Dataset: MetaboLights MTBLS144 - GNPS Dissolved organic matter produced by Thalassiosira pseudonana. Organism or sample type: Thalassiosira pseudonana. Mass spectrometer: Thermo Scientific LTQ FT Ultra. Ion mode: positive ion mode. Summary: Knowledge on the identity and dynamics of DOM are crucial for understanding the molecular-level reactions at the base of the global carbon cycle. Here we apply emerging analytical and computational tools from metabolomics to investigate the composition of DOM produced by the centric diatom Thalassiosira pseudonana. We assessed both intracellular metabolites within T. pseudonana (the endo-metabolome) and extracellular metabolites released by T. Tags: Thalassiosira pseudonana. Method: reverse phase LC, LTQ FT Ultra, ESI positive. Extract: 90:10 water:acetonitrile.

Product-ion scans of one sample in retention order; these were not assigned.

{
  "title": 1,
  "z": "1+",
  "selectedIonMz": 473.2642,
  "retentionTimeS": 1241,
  "x": [433.741, 431.828, 428.067, 427.049, 425.929, 415.321, 409.790, 406.659, 405.266, 402.793, 397.325, 392.265, 391.032, 360.013, 356.140, 353.964, 345.916, 339.901, 338.036, 336.961, 328.160, 326.947, 324.918, 324.001, 318.954, 288.836, 286.740, 263.792],
  "int": [268, 564, 274, 934, 284, 468, 89, 257, 999, 94, 204, 202, 136, 277, 382, 132, 249, 201, 519, 489, 203, 702, 538, 120, 165, 171, 446, 98]
}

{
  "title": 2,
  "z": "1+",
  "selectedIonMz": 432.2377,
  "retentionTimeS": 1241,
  "x": [397.128, 396.089, 390.893, 389.816, 388.991, 386.861, 385.062, 373.201, 368.225, 365.080, 363.756, 313.024, 309.058, 303.012, 295.029, 281.104, 279.142, 277.026, 261.064, 259.162, 251.304, 247.080, 217.045, 151.041, 145.115, 135.065, 133.080, 127.028],
  "int": [710, 12, 54, 78, 26, 20, 84, 15, 12, 26, 17, 12, 17, 12, 999, 160, 204, 266, 15, 66, 94, 165, 39, 117, 23, 15, 412, 93]
}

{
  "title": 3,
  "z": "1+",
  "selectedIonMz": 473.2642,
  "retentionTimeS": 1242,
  "x": [441.315, 436.531, 432.157, 431.447, 430.167, 427.999, 426.942, 426.043, 425.144, 419.235, 415.198, 413.116, 406.113, 385.901, 343.038, 335.783, 327.008, 320.006, 317.281, 316.371, 306.170, 293.089, 271.713, 256.885, 221.061, 217.956, 208.990, 191.123],
  "int": [122, 226, 166, 590, 34, 91, 58, 78, 196, 255, 999, 178, 68, 397, 76, 155, 293, 126, 46, 100, 90, 247, 88, 188, 199, 43, 97, 56]
}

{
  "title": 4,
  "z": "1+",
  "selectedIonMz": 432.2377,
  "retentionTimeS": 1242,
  "x": [397.130, 390.871, 389.885, 385.780, 385.009, 364.337, 362.918, 295.057, 282.749, 281.072, 280.328, 279.110, 276.954, 259.204, 251.090, 247.053, 235.079, 216.831, 199.178, 151.107, 145.061, 133.031, 127.003],
  "int": [787, 38, 48, 20, 29, 17, 18, 999, 11, 99, 15, 180, 265, 70, 90, 107, 14, 16, 16, 77, 33, 343, 97]
}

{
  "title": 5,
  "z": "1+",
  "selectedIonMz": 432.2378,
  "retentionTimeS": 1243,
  "x": [397.177, 390.848, 389.747, 385.837, 384.888, 364.152, 297.015, 295.071, 281.025, 279.032, 276.987, 259.101, 251.119, 246.979, 217.221, 199.197, 187.122, 151.006, 145.056, 135.121, 133.057, 129.095, 127.010],
  "int": [881, 11, 11, 16, 20, 15, 10, 999, 149, 178, 370, 77, 65, 120, 17, 19, 12, 73, 36, 16, 393, 11, 92]
}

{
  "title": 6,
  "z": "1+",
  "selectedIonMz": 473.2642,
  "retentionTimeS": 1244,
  "x": [445.284, 443.480, 431.979, 428.250, 427.020, 426.488, 415.337, 414.826, 405.924, 403.239, 399.468, 397.015, 395.233, 368.023, 330.909, 328.655, 327.807, 317.973, 304.315, 299.076, 295.307, 278.838, 277.870, 237.077, 204.206],
  "int": [904, 251, 495, 42, 999, 258, 242, 277, 168, 135, 315, 478, 343, 874, 166, 405, 69, 323, 380, 229, 360, 118, 190, 154, 86]
}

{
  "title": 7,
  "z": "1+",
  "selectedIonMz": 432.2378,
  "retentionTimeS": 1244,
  "x": [397.146, 388.009, 385.058, 295.014, 281.095, 279.120, 277.072, 259.103, 251.185, 246.974, 228.829, 217.079, 199.243, 171.175, 151.179, 145.190, 135.133, 133.096, 127.050],
  "int": [829, 10, 23, 999, 133, 175, 237, 74, 51, 115, 11, 21, 40, 11, 69, 34, 12, 370, 107]
}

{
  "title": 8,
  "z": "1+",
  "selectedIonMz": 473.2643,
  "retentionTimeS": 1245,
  "x": [449.294, 431.303, 430.391, 427.867, 426.929, 416.925, 415.253, 413.662, 405.846, 405.072, 398.670, 397.039, 393.148, 392.084, 384.362, 371.943, 369.033, 338.344, 329.226, 327.206, 324.870, 292.997, 287.162, 282.087, 259.245, 232.883, 211.069, 208.199],
  "int": [322, 713, 235, 371, 999, 354, 651, 172, 297, 515, 395, 160, 359, 323, 172, 295, 202, 389, 512, 333, 308, 310, 172, 263, 258, 245, 154, 156]
}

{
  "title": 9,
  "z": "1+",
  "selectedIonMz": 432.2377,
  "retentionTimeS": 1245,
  "x": [397.133, 355.239, 295.024, 280.970, 279.114, 277.018, 258.884, 251.160, 247.053, 216.886, 199.074, 171.036, 151.078, 145.088, 133.100, 127.041],
  "int": [561, 16, 999, 82, 125, 300, 51, 51, 86, 27, 20, 12, 68, 16, 313, 90]
}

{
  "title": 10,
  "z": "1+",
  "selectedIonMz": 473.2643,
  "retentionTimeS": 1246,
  "x": [440.961, 437.185, 431.990, 428.979, 426.910, 426.036, 415.117, 413.199, 412.253, 405.856, 399.903, 395.320, 394.053, 371.237, 365.217, 354.249, 345.197, 339.109, 338.282, 336.673, 327.027, 309.035, 294.133, 260.207, 259.090, 251.197, 210.886, 178.124],
  "int": [101, 261, 352, 84, 999, 81, 153, 76, 66, 962, 113, 87, 226, 99, 73, 72, 231, 67, 74, 148, 61, 209, 155, 159, 88, 91, 68, 104]
}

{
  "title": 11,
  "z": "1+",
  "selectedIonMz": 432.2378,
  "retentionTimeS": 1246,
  "x": [397.092, 385.204, 358.825, 302.913, 297.216, 295.071, 281.011, 279.064, 277.017, 259.068, 251.116, 247.031, 228.811, 216.853, 199.110, 187.015, 151.179, 145.059, 135.000, 133.062, 127.033],
  "int": [739, 17, 10, 12, 14, 999, 127, 115, 325, 53, 32, 116, 16, 14, 18, 11, 75, 35, 19, 365, 100]
}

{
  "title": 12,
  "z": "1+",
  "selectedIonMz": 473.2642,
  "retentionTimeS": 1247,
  "x": [443.262, 436.834, 434.745, 433.874, 432.047, 431.424, 428.081, 427.104, 426.504, 425.942, 419.080, 415.224, 410.195, 408.972, 408.017, 392.803, 384.879, 367.145, 353.110, 340.864, 334.760, 327.781, 319.025, 309.042, 279.054, 178.922, 175.149, 134.090],
  "int": [422, 862, 788, 120, 150, 420, 215, 478, 145, 999, 569, 788, 95, 353, 228, 397, 129, 354, 267, 124, 301, 145, 153, 450, 344, 166, 173, 375]
}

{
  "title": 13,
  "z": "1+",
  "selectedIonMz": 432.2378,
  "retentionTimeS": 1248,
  "x": [397.120, 390.888, 389.979, 386.675, 384.958, 364.776, 363.956, 362.651, 295.046, 289.010, 281.081, 279.119, 277.014, 259.050, 251.253, 246.955, 235.126, 229.226, 217.127, 151.057, 145.039, 135.099, 133.071, 127.093],
  "int": [713, 20, 17, 12, 29, 18, 14, 13, 999, 18, 130, 147, 318, 104, 56, 109, 27, 11, 12, 74, 24, 12, 345, 115]
}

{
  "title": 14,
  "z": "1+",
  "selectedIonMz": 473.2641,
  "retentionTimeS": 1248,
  "x": [442.109, 437.074, 432.169, 431.168, 429.143, 428.376, 427.288, 426.336, 425.041, 415.232, 413.718, 409.226, 405.226, 404.690, 394.075, 386.078, 384.133, 371.015, 368.700, 367.090, 365.955, 360.035, 346.753, 335.986, 327.783, 325.014, 318.742, 309.355],
  "int": [70, 168, 179, 105, 177, 147, 999, 92, 64, 237, 59, 217, 276, 229, 198, 91, 72, 179, 123, 238, 133, 118, 141, 103, 67, 90, 103, 183]
}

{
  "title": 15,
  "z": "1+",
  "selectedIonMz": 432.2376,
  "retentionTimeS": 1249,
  "x": [401.272, 397.126, 396.353, 389.754, 385.950, 385.339, 384.755, 364.795, 362.926, 297.190, 295.036, 294.293, 285.142, 281.055, 279.108, 277.156, 270.899, 259.086, 251.107, 246.943, 246.184, 216.969, 171.150, 151.139, 145.099, 135.019, 133.062, 127.148],
  "int": [14, 641, 28, 46, 14, 31, 63, 16, 28, 17, 999, 27, 18, 148, 128, 317, 15, 109, 35, 79, 14, 22, 22, 76, 24, 24, 376, 130]
}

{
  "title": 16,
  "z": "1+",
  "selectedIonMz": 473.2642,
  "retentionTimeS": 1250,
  "x": [451.900, 443.157, 441.786, 432.158, 427.724, 426.966, 426.335, 416.253, 413.351, 411.868, 404.752, 400.473, 399.830, 396.351, 394.922, 391.317, 387.239, 386.240, 384.834, 382.407, 334.885, 324.940, 315.030, 307.331, 287.880, 284.230, 217.909, 214.161],
  "int": [229, 209, 131, 371, 370, 999, 797, 248, 417, 198, 164, 247, 206, 230, 236, 272, 523, 314, 139, 303, 128, 276, 159, 218, 139, 288, 288, 179]
}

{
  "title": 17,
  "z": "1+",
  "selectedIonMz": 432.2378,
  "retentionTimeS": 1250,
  "x": [397.315, 396.736, 390.799, 389.881, 386.910, 386.313, 385.069, 372.696, 365.114, 364.158, 362.898, 358.915, 296.922, 295.077, 281.124, 279.054, 276.996, 274.979, 259.025, 251.270, 246.890, 227.034, 217.106, 201.257, 181.073, 151.184, 133.068, 127.119],
  "int": [579, 104, 199, 109, 90, 42, 102, 21, 63, 77, 61, 25, 54, 999, 113, 230, 296, 17, 23, 92, 92, 36, 27, 24, 23, 71, 327, 43]
}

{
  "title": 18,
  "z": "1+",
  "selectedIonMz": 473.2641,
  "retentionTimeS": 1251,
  "x": [431.931, 430.980, 429.848, 429.039, 427.992, 427.441, 426.814, 426.151, 408.365, 399.711, 398.900, 388.916, 372.965, 370.715, 359.689, 355.329, 343.031, 335.173, 327.777, 327.258, 325.315, 317.000, 288.024, 266.908, 263.908, 263.173, 197.205, 177.112],
  "int": [487, 302, 160, 145, 999, 284, 931, 163, 142, 82, 166, 188, 224, 92, 84, 200, 110, 443, 109, 167, 503, 413, 443, 118, 159, 322, 81, 100]
}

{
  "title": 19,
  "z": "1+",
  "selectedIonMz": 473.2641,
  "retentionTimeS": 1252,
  "x": [438.132, 435.131, 431.736, 430.969, 428.047, 427.210, 426.130, 414.021, 409.842, 405.894, 404.891, 403.015, 399.015, 397.168, 390.365, 385.844, 383.891, 383.037, 374.109, 346.929, 342.085, 328.054, 306.980, 291.083, 285.160, 235.953, 220.878, 214.990],
  "int": [153, 160, 999, 146, 719, 758, 193, 800, 204, 257, 730, 415, 394, 340, 237, 220, 376, 155, 175, 387, 190, 158, 237, 326, 369, 164, 213, 308]
}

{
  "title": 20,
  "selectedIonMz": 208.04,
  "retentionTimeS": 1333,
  "x": [183.832, 181.199, 180.181, 179.164, 172.162, 166.926, 165.948, 165.016, 163.140, 162.131, 161.066, 157.093, 151.046, 149.940, 146.169, 107.133, 100.032, 98.101],
  "int": [17, 13, 25, 17, 19, 999, 739, 50, 53, 29, 269, 14, 87, 15, 14, 23, 27, 30]
}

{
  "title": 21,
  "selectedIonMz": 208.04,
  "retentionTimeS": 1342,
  "x": [167.944, 166.933, 165.980, 164.984, 162.968, 162.052, 161.015, 151.119, 145.109, 139.983, 133.149, 131.063, 127.119, 125.115, 81.046],
  "int": [27, 999, 574, 50, 11, 14, 149, 21, 27, 20, 29, 33, 333, 23, 23]
}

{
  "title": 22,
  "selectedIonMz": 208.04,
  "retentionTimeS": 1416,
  "x": [178.967, 173.958, 166.925, 165.980, 164.955, 162.991, 161.079, 157.984, 152.194, 150.995, 149.141, 146.951, 131.173, 100.129, 81.081],
  "int": [42, 12, 999, 832, 13, 32, 160, 28, 11, 56, 39, 12, 17, 13, 16]
}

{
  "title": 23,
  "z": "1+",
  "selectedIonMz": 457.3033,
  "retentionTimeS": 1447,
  "x": [432.893, 428.418, 423.275, 416.880, 416.162, 415.158, 411.782, 411.084, 410.498, 409.887, 399.912, 399.087, 397.245, 388.954, 385.752, 372.180, 371.058, 356.264, 345.978, 345.183, 343.792, 333.345, 331.823, 291.255, 290.278, 233.158],
  "int": [17, 12, 14, 22, 125, 144, 45, 48, 48, 20, 38, 999, 13, 11, 10, 15, 14, 12, 13, 20, 12, 15, 12, 13, 27, 10]
}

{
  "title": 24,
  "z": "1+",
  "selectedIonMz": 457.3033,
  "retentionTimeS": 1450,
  "x": [429.122, 423.362, 420.340, 416.130, 415.129, 413.135, 411.906, 410.949, 409.825, 403.101, 399.188, 397.061, 388.951, 378.918, 374.991, 374.432, 359.776, 357.367, 346.117, 326.812, 323.109, 316.998, 305.252, 301.113, 285.001, 259.957, 249.009, 210.204],
  "int": [40, 17, 50, 271, 385, 16, 101, 406, 156, 34, 999, 38, 34, 27, 30, 107, 21, 29, 33, 33, 17, 29, 45, 15, 29, 18, 29, 21]
}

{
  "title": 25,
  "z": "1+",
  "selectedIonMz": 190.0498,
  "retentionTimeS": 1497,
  "x": [149.891, 148.999, 147.998, 147.189, 146.108, 144.974],
  "int": [147, 999, 46, 12, 15, 152]
}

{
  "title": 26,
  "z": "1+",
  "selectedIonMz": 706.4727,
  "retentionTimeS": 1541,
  "x": [669.902, 663.989, 663.255, 661.194, 660.258, 659.726, 649.372, 645.030, 639.063, 615.847, 615.303, 580.372, 579.317, 578.396, 577.314, 562.699, 559.681, 465.294, 454.260, 453.359, 452.394, 411.416, 366.725, 361.039, 335.160, 327.012, 291.046, 235.070],
  "int": [83, 199, 79, 949, 100, 379, 204, 69, 186, 101, 123, 168, 291, 126, 146, 87, 88, 67, 118, 268, 145, 82, 104, 203, 271, 334, 999, 83]
}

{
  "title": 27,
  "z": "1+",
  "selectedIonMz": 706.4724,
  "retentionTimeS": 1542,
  "x": [670.276, 664.122, 661.239, 660.654, 659.937, 658.613, 638.599, 634.669, 582.134, 580.236, 579.391, 565.495, 520.724, 512.041, 485.993, 466.018, 453.361, 451.434, 448.223, 335.240, 328.204, 327.271, 323.193, 317.301, 292.080, 291.125, 290.225, 251.096],
  "int": [209, 72, 399, 225, 346, 115, 97, 164, 102, 171, 831, 136, 100, 68, 86, 98, 360, 125, 122, 288, 250, 205, 88, 112, 134, 999, 111, 79]
}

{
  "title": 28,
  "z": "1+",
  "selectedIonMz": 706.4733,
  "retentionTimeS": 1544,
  "x": [661.137, 659.859, 659.018, 641.557, 638.393, 637.764, 612.577, 608.337, 600.367, 580.443, 579.274, 569.093, 492.581, 465.212, 454.176, 453.092, 431.199, 421.397, 420.254, 334.883, 327.074, 299.174, 291.733, 291.196, 273.224, 255.200, 248.072, 247.221],
  "int": [999, 147, 216, 349, 170, 274, 157, 254, 111, 302, 310, 121, 117, 316, 517, 283, 120, 146, 196, 127, 308, 142, 164, 768, 173, 145, 159, 242]
}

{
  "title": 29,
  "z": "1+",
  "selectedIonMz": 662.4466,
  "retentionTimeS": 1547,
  "x": [618.500, 617.534, 617.032, 616.450, 615.151, 604.165, 597.509, 594.966, 592.808, 551.206, 496.250, 491.851, 491.074, 474.157, 468.840, 466.536, 335.089, 309.285, 299.231, 291.215, 279.091, 265.056, 247.143, 235.202, 219.022, 217.247, 203.138, 193.090],
  "int": [245, 637, 649, 240, 253, 206, 184, 127, 291, 182, 151, 200, 852, 202, 152, 131, 509, 140, 266, 999, 300, 233, 942, 191, 195, 196, 205, 288]
}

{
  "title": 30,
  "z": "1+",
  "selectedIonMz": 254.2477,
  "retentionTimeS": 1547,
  "x": [220.176, 219.189, 213.933, 211.257, 198.066, 197.204, 177.169, 170.187, 167.129, 163.175, 156.113, 153.163, 151.138, 149.114, 142.185, 139.182, 137.092, 135.097, 128.078, 125.079, 123.124, 121.069, 111.134, 109.065, 107.107, 95.105, 81.105, 79.105],
  "int": [68, 999, 16, 13, 27, 28, 39, 16, 30, 147, 29, 36, 16, 173, 26, 33, 69, 162, 22, 31, 69, 91, 39, 103, 34, 60, 52, 17]
}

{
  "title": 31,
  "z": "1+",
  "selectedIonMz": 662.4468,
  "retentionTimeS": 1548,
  "x": [618.275, 617.416, 616.604, 616.083, 615.041, 585.317, 573.285, 551.039, 517.401, 510.890, 491.452, 490.899, 478.464, 420.276, 393.879, 378.925, 343.145, 336.283, 326.388, 299.200, 297.140, 292.355, 290.872, 273.279, 263.063, 247.266, 235.201, 221.140],
  "int": [405, 999, 257, 177, 243, 148, 237, 534, 191, 153, 170, 396, 170, 362, 175, 236, 132, 169, 170, 227, 133, 349, 393, 581, 159, 821, 351, 217]
}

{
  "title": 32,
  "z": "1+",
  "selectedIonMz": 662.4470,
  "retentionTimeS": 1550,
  "x": [620.935, 618.135, 616.932, 615.610, 607.312, 592.778, 591.447, 527.365, 516.960, 491.122, 485.193, 482.081, 480.005, 449.117, 447.255, 405.231, 403.304, 353.275, 335.360, 334.847, 309.921, 292.132, 291.250, 262.250, 255.166, 247.249, 235.152, 218.224],
  "int": [88, 525, 999, 300, 188, 113, 66, 97, 98, 194, 74, 180, 159, 83, 135, 112, 120, 127, 168, 253, 68, 634, 921, 80, 66, 637, 235, 119]
}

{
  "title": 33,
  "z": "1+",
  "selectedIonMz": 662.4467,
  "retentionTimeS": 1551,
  "x": [626.317, 620.800, 618.072, 617.131, 616.103, 608.206, 607.464, 602.388, 599.392, 595.175, 593.060, 574.366, 548.399, 533.366, 491.020, 464.794, 463.254, 420.412, 335.039, 292.229, 291.168, 289.146, 249.066, 221.100, 216.986, 211.060, 209.206, 205.127],
  "int": [89, 141, 122, 439, 317, 69, 233, 209, 84, 76, 110, 132, 157, 92, 359, 72, 78, 89, 294, 344, 999, 262, 78, 164, 99, 116, 90, 115]
}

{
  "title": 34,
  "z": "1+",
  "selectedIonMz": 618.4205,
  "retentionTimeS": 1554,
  "x": [574.115, 573.134, 572.183, 571.153, 549.704, 548.858, 543.780, 533.388, 486.313, 448.159, 447.151, 404.902, 378.967, 364.961, 359.243, 353.222, 335.229, 318.387, 317.204, 315.269, 292.265, 291.242, 255.224, 248.842, 235.083, 221.085, 209.193, 175.052],
  "int": [378, 999, 49, 53, 48, 73, 63, 56, 54, 102, 464, 58, 62, 56, 141, 87, 145, 73, 134, 90, 156, 909, 118, 61, 77, 55, 82, 60]
}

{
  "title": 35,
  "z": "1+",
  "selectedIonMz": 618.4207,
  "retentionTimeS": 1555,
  "x": [586.438, 582.069, 577.391, 576.850, 574.537, 573.294, 572.701, 571.975, 557.667, 551.010, 485.425, 469.234, 448.054, 447.209, 417.145, 403.092, 362.940, 359.083, 335.206, 317.223, 315.263, 291.227, 279.117, 255.157, 247.126, 221.104, 209.124, 189.222],
  "int": [57, 53, 76, 134, 272, 999, 246, 124, 54, 70, 90, 69, 67, 633, 69, 121, 95, 82, 143, 295, 82, 964, 103, 101, 241, 119, 77, 91]
}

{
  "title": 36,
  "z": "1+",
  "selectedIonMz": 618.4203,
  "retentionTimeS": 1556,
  "x": [581.322, 579.243, 574.111, 573.346, 572.635, 571.854, 570.874, 536.325, 529.347, 493.283, 487.226, 485.014, 483.100, 448.061, 447.124, 403.203, 378.862, 376.748, 359.308, 335.221, 323.139, 317.061, 316.296, 291.291, 265.059, 247.245, 235.224, 211.211],
  "int": [56, 54, 230, 999, 106, 110, 177, 53, 112, 79, 51, 202, 182, 148, 429, 202, 124, 73, 75, 214, 76, 152, 82, 801, 64, 223, 129, 51]
}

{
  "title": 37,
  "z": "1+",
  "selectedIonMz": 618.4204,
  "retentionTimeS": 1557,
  "x": [574.467, 573.211, 572.377, 571.812, 571.234, 553.102, 550.844, 548.972, 485.398, 472.400, 448.171, 447.209, 424.752, 412.134, 404.227, 403.223, 359.324, 355.282, 334.902, 319.367, 317.002, 315.154, 291.274, 265.241, 254.964, 247.097, 204.950, 173.201],
  "int": [257, 999, 181, 148, 68, 80, 128, 64, 182, 123, 158, 378, 132, 79, 85, 157, 106, 65, 128, 72, 579, 121, 865, 136, 101, 228, 61, 61]
}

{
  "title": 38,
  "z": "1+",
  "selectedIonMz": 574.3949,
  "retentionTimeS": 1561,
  "x": [537.241, 530.210, 529.202, 528.689, 509.534, 441.431, 431.186, 423.306, 404.037, 403.118, 359.163, 336.312, 335.328, 334.828, 329.202, 320.901, 320.036, 319.058, 317.096, 315.179, 292.346, 291.173, 273.302, 247.072, 211.019, 209.173, 205.249, 176.928],
  "int": [43, 243, 999, 159, 61, 97, 41, 122, 115, 740, 51, 83, 64, 48, 63, 89, 78, 400, 142, 126, 74, 617, 93, 223, 87, 254, 59, 67]
}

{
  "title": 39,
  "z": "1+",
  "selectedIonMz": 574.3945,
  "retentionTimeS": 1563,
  "x": [530.303, 529.256, 528.623, 514.709, 485.223, 473.412, 469.247, 457.149, 404.159, 403.174, 365.417, 359.239, 335.194, 320.966, 319.839, 318.952, 316.751, 315.235, 299.269, 292.195, 291.236, 271.320, 253.014, 247.272, 243.167, 235.073, 209.205, 191.167],
  "int": [134, 999, 190, 40, 138, 74, 39, 38, 125, 639, 33, 93, 207, 66, 130, 258, 82, 53, 81, 44, 429, 59, 68, 162, 39, 38, 189, 80]
}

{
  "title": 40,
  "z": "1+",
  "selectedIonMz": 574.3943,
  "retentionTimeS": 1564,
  "x": [537.306, 532.966, 531.210, 529.226, 528.221, 527.331, 516.226, 506.779, 485.393, 466.430, 444.337, 429.391, 404.236, 403.191, 401.065, 359.238, 335.038, 319.855, 318.978, 315.304, 292.283, 291.203, 273.025, 253.222, 235.215, 221.129, 209.211, 177.104],
  "int": [50, 127, 84, 999, 58, 112, 58, 70, 86, 42, 70, 105, 60, 697, 61, 83, 125, 100, 358, 81, 122, 424, 73, 59, 44, 90, 145, 157]
}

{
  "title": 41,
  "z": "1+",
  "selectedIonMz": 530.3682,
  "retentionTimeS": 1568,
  "x": [489.791, 489.161, 486.340, 485.125, 484.364, 470.398, 468.928, 401.069, 362.105, 360.210, 359.133, 344.380, 343.317, 334.991, 323.240, 315.104, 292.226, 291.179, 272.250, 271.064, 265.124, 253.227, 235.196, 229.288, 209.103, 192.870, 177.064, 165.100],
  "int": [21, 40, 235, 835, 26, 37, 23, 26, 28, 133, 999, 30, 20, 34, 26, 53, 82, 208, 28, 28, 20, 34, 28, 27, 54, 29, 20, 84]
}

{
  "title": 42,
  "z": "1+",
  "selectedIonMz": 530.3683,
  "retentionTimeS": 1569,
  "x": [502.512, 488.759, 486.306, 485.147, 475.451, 471.326, 469.420, 457.469, 419.235, 413.230, 396.735, 388.262, 360.104, 359.120, 335.008, 315.032, 292.316, 291.159, 281.261, 278.992, 271.164, 263.121, 253.033, 208.974, 188.905, 177.166, 175.110, 165.153],
  "int": [16, 54, 183, 999, 18, 39, 16, 54, 18, 17, 21, 27, 197, 988, 56, 34, 50, 280, 21, 28, 57, 32, 20, 63, 17, 45, 18, 193]
}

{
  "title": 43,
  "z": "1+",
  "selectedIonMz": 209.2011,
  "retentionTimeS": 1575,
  "x": [209.198, 169.009, 167.972, 166.847, 165.207, 163.034, 162.175, 127.151, 121.130],
  "int": [999, 12, 27, 28, 5, 7, 5, 411, 8]
}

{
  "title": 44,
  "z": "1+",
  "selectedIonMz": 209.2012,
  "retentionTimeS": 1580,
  "x": [209.201, 168.960, 166.866, 149.140, 147.898, 127.134, 123.157],
  "int": [999, 10, 23, 22, 6, 347, 6]
}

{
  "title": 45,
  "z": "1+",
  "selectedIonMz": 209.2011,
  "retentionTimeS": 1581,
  "x": [182.214, 169.053, 167.965, 167.088, 151.132, 135.044, 128.021, 127.149, 95.134],
  "int": [17, 16, 72, 36, 26, 15, 64, 999, 23]
}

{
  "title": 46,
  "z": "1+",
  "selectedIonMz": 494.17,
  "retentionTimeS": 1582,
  "x": [453.139, 450.336, 449.297, 447.808, 446.951, 440.966, 435.475, 426.713, 425.233, 393.225, 389.140, 366.074, 364.980, 362.220, 358.952, 349.175, 319.897, 309.092, 308.025, 307.132, 306.163, 294.318, 288.952, 274.093, 268.954, 249.160, 212.123, 187.122],
  "int": [54, 12, 19, 28, 12, 18, 12, 23, 29, 18, 24, 116, 836, 15, 13, 16, 55, 131, 999, 39, 56, 13, 12, 44, 27, 12, 534, 97]
}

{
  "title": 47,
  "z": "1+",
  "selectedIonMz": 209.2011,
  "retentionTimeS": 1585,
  "x": [179.006, 168.957, 167.930, 149.066, 145.060, 127.124, 64.060],
  "int": [14, 36, 71, 36, 15, 999, 14]
}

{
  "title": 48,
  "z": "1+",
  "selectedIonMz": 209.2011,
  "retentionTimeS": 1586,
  "x": [168.001, 167.075, 166.147, 153.024, 127.151],
  "int": [44, 50, 13, 21, 999]
}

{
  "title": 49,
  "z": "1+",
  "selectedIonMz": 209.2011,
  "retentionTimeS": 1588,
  "x": [169.002, 167.971, 167.100, 148.978, 128.152, 127.157, 108.991, 100.139],
  "int": [20, 43, 66, 13, 69, 999, 12, 12]
}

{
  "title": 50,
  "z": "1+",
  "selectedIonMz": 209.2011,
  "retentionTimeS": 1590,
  "x": [168.903, 167.959, 167.062, 162.990, 153.163, 127.089, 83.119],
  "int": [18, 100, 47, 13, 19, 999, 14]
}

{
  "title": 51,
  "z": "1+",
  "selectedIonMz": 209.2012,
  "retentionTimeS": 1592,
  "x": [168.803, 168.006, 167.000, 166.117, 127.121, 82.905],
  "int": [18, 90, 47, 18, 999, 23]
}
